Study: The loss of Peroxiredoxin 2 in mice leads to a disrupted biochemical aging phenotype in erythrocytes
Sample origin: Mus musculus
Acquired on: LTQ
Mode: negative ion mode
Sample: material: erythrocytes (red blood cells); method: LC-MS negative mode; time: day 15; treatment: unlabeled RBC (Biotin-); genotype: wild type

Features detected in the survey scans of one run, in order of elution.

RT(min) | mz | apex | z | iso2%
6.68 | 272.3 | 1.5e3 | - | -
6.68 | 312.9 | 1.2e3 | - | -
6.69 | 350.5 | 1.3e3 | - | -
6.70 | 275.0 | 1.4e3 | - | -
6.70 | 328.9 | 1.5e3 | - | -
6.70 | 313.5 | 1.2e3 | - | -
6.70 | 291.0 | 1.0e3 | - | -
6.71 | 268.5 | 1.8e3 | - | -
6.72 | 280.3 | 1.9e3 | - | -
6.72 | 344.1 | 1.1e3 | - | -
6.73 | 338.4 | 1.1e3 | - | -
6.73 | 245.0 | 2.5e3 | - | -
6.74 | 379.7 | 1.3e3 | - | -
6.74 | 373.6 | 1.0e3 | - | -
6.74 | 301.9 | 9.8e2 | - | -
6.75 | 332.8 | 1.1e3 | - | -
6.75 | 258.3 | 9.9e2 | - | -
6.76 | 315.9 | 1.6e3 | - | -
6.76 | 329.6 | 1.2e3 | - | -
6.76 | 226.5 | 2.3e3 | - | -
6.79 | 237.2 | 1.3e3 | - | -
6.79 | 294.5 | 9.7e2 | - | -
6.80 | 263.2 | 9.9e2 | - | -
6.81 | 245.3 | 1.9e3 | - | -
6.83 | 222.1 | 1.3e3 | - | -
6.83 | 302.5 | 1.0e3 | - | -
6.85 | 226.4 | 2.3e3 | - | -
6.87 | 350.5 | 1.4e3 | - | -
6.88 | 267.0 | 1.2e3 | - | -
6.88 | 266.0 | 1.0e3 | - | -
6.88 | 276.2 | 9.8e2 | - | -
6.89 | 286.4 | 2.0e3 | - | -
6.89 | 244.9 | 1.6e3 | - | -
6.93 | 234.3 | 1.1e3 | - | -
6.96 | 263.0 | 1.1e3 | - | -
6.96 | 316.5 | 2.8e3 | - | -
6.96 | 330.6 | 1.6e3 | - | -
6.96 | 247.1 | 1.1e3 | - | -
6.96 | 406.9 | 1.0e3 | - | -
6.99 | 262.2 | 1.0e3 | - | -
7.00 | 224.2 | 1.1e3 | - | -
7.02 | 365.2 | 1.5e3 | - | -
7.02 | 236.3 | 1.3e3 | - | -
7.02 | 295.2 | 1.3e3 | - | -
7.03 | 315.8 | 1.2e3 | - | -
7.04 | 280.5 | 1.1e3 | - | -
7.05 | 294.9 | 1.2e3 | - | -
7.06 | 274.9 | 1.2e3 | - | -
7.08 | 226.1 | 1.7e3 | - | -
7.08 | 250.9 | 1.4e3 | - | -
7.09 | 302.4 | 1.3e3 | - | -
7.09 | 316.6 | 3.7e3 | - | -
7.12 | 120.3 | 5.3e3 | - | -
7.12 | 244.7 | 2.0e3 | - | -
7.13 | 363.2 | 1.3e3 | - | -
7.15 | 372.9 | 1.1e3 | - | -
7.16 | 329.8 | 1.2e3 | - | -
7.18 | 315.8 | 1.2e3 | - | -
7.21 | 316.8 | 4.5e3 | - | -
7.21 | 222.6 | 3.0e3 | - | -
7.21 | 300.4 | 1.1e3 | - | -
7.22 | 246.8 | 1.2e3 | - | -
7.22 | 294.8 | 1.1e3 | - | -
7.24 | 272.4 | 1.0e3 | - | -
7.25 | 287.3 | 1.2e3 | - | -
7.26 | 351.0 | 1.7e3 | - | -
7.26 | 261.0 | 1.2e3 | - | -
7.26 | 328.3 | 1.0e3 | - | -
7.28 | 251.2 | 1.4e3 | - | -
7.31 | 350.2 | 1.0e3 | - | -
7.34 | 363.3 | 1.2e3 | - | -
7.35 | 295.2 | 1.3e3 | - | -
7.35 | 329.1 | 1.2e3 | - | -
7.35 | 315.2 | 9.9e2 | - | -
7.36 | 314.2 | 1.1e3 | - | -
7.37 | 350.7 | 1.5e3 | - | -
7.37 | 258.4 | 1.2e3 | - | -
7.39 | 226.4 | 1.2e3 | - | -
7.40 | 222.4 | 2.1e3 | - | -
7.40 | 274.0 | 1.1e3 | - | -
